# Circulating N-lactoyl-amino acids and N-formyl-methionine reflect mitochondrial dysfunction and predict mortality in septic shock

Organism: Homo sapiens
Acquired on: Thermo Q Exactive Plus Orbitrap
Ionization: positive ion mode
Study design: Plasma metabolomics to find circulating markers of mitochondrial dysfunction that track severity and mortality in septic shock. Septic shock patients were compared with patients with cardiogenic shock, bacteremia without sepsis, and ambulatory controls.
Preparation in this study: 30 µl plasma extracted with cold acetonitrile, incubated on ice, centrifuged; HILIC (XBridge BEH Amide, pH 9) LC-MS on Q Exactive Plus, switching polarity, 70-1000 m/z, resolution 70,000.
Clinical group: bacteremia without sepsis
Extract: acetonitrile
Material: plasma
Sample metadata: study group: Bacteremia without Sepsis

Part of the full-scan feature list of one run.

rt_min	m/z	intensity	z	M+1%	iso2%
1.54	758.570	2.2e8	1	46	-
1.54	786.599	3.2e7	1	42	-
1.54	756.553	2.1e7	1	45	-
1.54	84.395	5.8e6	1	6	-
1.54	764.522	4.0e6	1	44	-
1.54	768.553	2.5e6	1	45	-
1.54	87.174	2.3e6	-	-	-
1.54	772.584	1.9e6	1	36	-
1.54	766.536	1.8e6	1	48	-
1.54	754.538	1.4e6	1	54	-
1.54	87.286	1.2e6	-	-	-
1.56	760.584	9.5e7	1	41	10
1.56	732.553	2.3e7	1	44	21
1.56	730.538	2.7e6	1	48	-
1.56	740.523	1.7e6	1	44	-
1.56	81.393	1.3e6	-	-	-
1.56	744.590	1.1e6	1	41	-
1.58	84.619	1.9e6	-	-	-
1.58	746.568	1.6e6	1	42	-
1.58	744.553	1.5e6	1	58	-
1.58	326.378	9.6e5	-	-	-
1.60	788.612	5.8e6	1	42	10
1.60	362.117	3.6e6	1	14	-
1.60	184.073	2.3e6	1	7	-
1.60	706.538	1.5e6	1	40	-
1.60	298.347	1.5e6	1	23	-
1.60	332.331	1.4e6	1	24	-
1.60	758.626	1.3e6	-	-	-
1.60	716.522	1.1e6	1	44	-
1.60	304.300	1.1e6	-	-	-
1.60	774.563	1.0e6	1	55	-
1.62	703.574	2.1e7	1	44	11
1.62	403.361	1.7e7	1	25	-
1.62	701.559	1.5e7	1	43	-
1.62	426.358	9.1e6	1	28	-
1.62	400.342	5.6e6	1	31	-
1.62	729.590	5.6e6	1	45	-
1.62	424.342	4.5e6	-	-	-
1.62	675.543	3.8e6	1	40	-
1.62	811.666	2.9e6	-	-	-
1.62	731.605	2.2e6	-	-	-
1.62	673.528	1.7e6	-	-	-
1.62	727.574	1.5e6	-	-	-
1.62	214.090	1.4e6	-	-	-
1.62	813.681	1.2e6	1	44	-
1.62	757.620	1.1e6	-	-	-
1.62	78.173	1.1e6	-	-	-
1.62	428.375	9.7e5	-	-	-
1.64	381.367	2.2e7	1	21	3
1.64	372.311	1.6e6	1	24	-
1.64	114.091	1.2e6	-	-	-
1.64	394.295	1.1e6	1	19	-
1.66	370.295	7.0e6	1	23	-
1.66	480.344	1.4e6	1	30	-
1.66	583.255	1.2e6	1	33	-
1.68	524.371	4.4e7	1	29	5
1.68	568.339	8.5e6	1	30	-
1.68	570.355	4.2e6	1	35	-
1.70	522.355	8.9e7	1	30	-
1.70	544.339	6.4e7	1	31	-
1.70	546.356	9.9e6	1	32	-
1.70	368.279	4.1e6	1	23	-
1.70	510.355	2.2e6	1	28	-
1.72	496.340	2.9e8	1	27	5
1.72	520.340	8.0e7	1	29	-
1.72	542.323	8.0e6	1	32	-
1.72	526.292	8.0e6	1	28	-
1.72	518.323	5.7e6	1	27	-
1.72	991.671	3.4e6	1	51	13
1.72	344.279	1.9e6	1	29	-
1.72	528.309	1.5e6	1	32	-
1.72	508.376	1.2e6	-	-	-
1.74	502.292	5.3e6	1	30	-
1.74	342.264	4.3e6	1	22	-
1.74	554.392	2.3e6	1	29	4
1.74	482.324	2.1e6	1	26	-
1.74	482.360	1.5e6	1	26	-
1.76	494.324	1.4e7	1	27	-
1.76	480.308	2.6e6	1	25	-
1.78	478.293	2.1e6	1	29	-
1.80	454.292	2.1e6	1	23	3
1.82	403.361	4.1e6	1	22	3
1.82	468.308	2.6e6	1	24	4
1.82	400.342	1.5e6	1	22	-
1.82	702.562	1.3e6	-	-	-
1.86	381.367	6.2e6	1	21	-
1.86	370.295	1.8e6	1	22	3
1.88	123.055	2.0e6	-	-	-
1.96	123.055	2.8e6	1	6	-
1.96	175.086	1.3e6	-	-	-
2.04	126.091	9.8e5	1	8	-
2.06	185.128	1.4e7	1	10	-
2.26	153.066	3.3e7	1	0	-
2.26	498.345	3.8e6	1	14	2
2.26	154.069	2.4e6	1	3	1
2.28	520.340	2.1e7	1	29	-
2.28	542.323	2.9e6	-	-	-
2.34	136.039	1.9e6	1	2	-
2.34	175.048	1.1e6	1	8	-
2.34	534.295	1.0e6	1	25	10
2.36	496.340	8.3e7	1	26	-
2.36	518.322	5.3e6	1	27	-
2.36	526.292	2.0e6	1	31	-
2.36	502.292	1.8e6	1	28	-
2.36	478.293	9.6e5	1	26	-
2.38	554.392	1.5e6	1	31	5
2.42	494.324	6.8e6	1	26	-
2.42	482.324	1.1e6	1	25	-
2.44	316.248	2.1e6	-	-	-
2.44	468.308	1.9e6	1	22	-
2.52	314.232	5.4e6	1	19	2
2.52	153.048	1.0e6	-	-	-
2.54	455.037	1.6e8	1	19	13
2.54	323.056	1.7e7	1	11	4
2.54	909.067	4.8e6	1	40	33
2.54	156.011	2.0e6	1	8	5
2.54	132.988	1.9e6	-	-	-
2.54	295.061	1.3e6	-	-	-
2.60	121.072	1.7e6	1	2	-
2.60	312.217	1.1e6	1	19	-
2.66	455.071	1.2e6	1	17	-
2.66	86.060	1.0e6	1	4	-
2.74	310.201	2.8e6	-	-	-
2.82	455.011	1.2e6	-	-	-
2.84	291.236	2.0e7	1	16	-
2.84	288.217	2.9e6	-	-	-
2.84	512.334	2.9e6	1	26	5
2.84	513.090	2.5e6	-	-	-
2.91	101.017	1.9e6	-	-	-
2.91	583.255	1.1e6	1	34	-
2.93	492.993	1.5e6	1	17	20
2.93	931.049	1.4e6	1	45	40
2.95	154.061	2.1e6	1	7	1
2.95	286.103	1.7e6	1	13	2
2.98	477.019	4.5e6	1	16	12
3.00	151.061	1.3e6	1	6	-
3.04	308.085	1.1e6	1	12	-
3.12	159.028	5.8e6	1	6	-
3.12	287.205	1.9e6	-	-	-
3.12	175.002	1.1e6	-	-	-
3.16	137.046	3.3e7	1	4	-
3.18	286.201	1.3e7	-	-	-
3.18	250.105	6.6e6	1	9	-
3.18	136.048	1.5e6	1	15	27
3.20	113.035	1.2e7	1	3	-
3.20	245.077	2.2e6	1	12	-
3.22	114.062	3.0e6	-	-	-
3.24	227.125	6.3e7	1	9	-
3.24	339.141	1.0e6	1	12	-
3.26	114.066	6.6e8	1	0	-
3.26	115.069	3.0e7	1	2	-
3.26	115.063	7.4e6	1	6	-
3.26	228.122	1.3e6	-	-	-
3.30	114.062	4.8e6	1	4	9
3.32	114.068	8.3e6	1	6	-
3.36	166.072	3.5e6	1	6	-
3.42	101.017	2.8e6	1	3	4
3.42	247.092	2.7e6	1	10	2
3.42	115.050	2.2e6	1	6	-
3.42	100.112	1.8e6	-	-	-
3.42	223.096	1.5e6	1	14	-
3.44	260.186	6.8e6	1	14	1
3.48	271.092	3.6e6	1	12	1
3.48	116.107	2.1e6	1	6	-
3.55	181.053	2.7e6	1	6	5
3.55	150.113	1.7e6	1	7	-
3.63	245.150	1.9e6	1	11	-
3.67	243.134	1.2e6	1	12	-
3.70	265.118	1.7e6	1	14	-
3.72	713.067	5.5e6	1	11	82
3.72	711.070	4.6e6	1	12	-
3.72	338.050	3.6e6	-	-	-
3.72	340.047	3.0e6	-	-	-
3.72	717.061	2.4e6	1	7	42
3.72	709.073	2.3e6	1	10	-
3.72	336.053	2.0e6	-	-	-
3.72	446.053	2.0e6	-	-	-
3.72	444.056	1.7e6	-	-	-
3.72	448.050	1.2e6	-	-	-
3.72	342.044	1.2e6	-	-	-
3.72	304.212	1.1e6	1	14	2
3.72	393.050	1.1e6	-	-	-
3.72	391.053	1.0e6	-	-	-
3.72	179.040	1.0e6	-	-	-
3.72	177.043	9.8e5	-	-	-
3.72	74.096	9.6e5	1	5	-
3.74	262.031	2.8e6	1	8	8
3.76	169.061	1.0e6	1	8	-
3.76	170.118	1.0e6	1	11	-
3.78	130.061	1.0e6	1	4	6
3.80	255.227	3.8e7	1	12	1
3.82	100.112	3.5e6	-	-	-
3.84	146.118	2.6e7	1	8	-
3.84	146.027	3.8e6	1	5	4
3.84	246.170	2.5e6	1	13	1
3.86	100.112	9.8e6	1	7	-
3.88	137.046	2.6e6	1	5	-
3.88	122.081	2.2e6	1	5	-
3.90	80.948	1.1e6	-	-	-
4.01	118.123	4.2e6	1	7	-
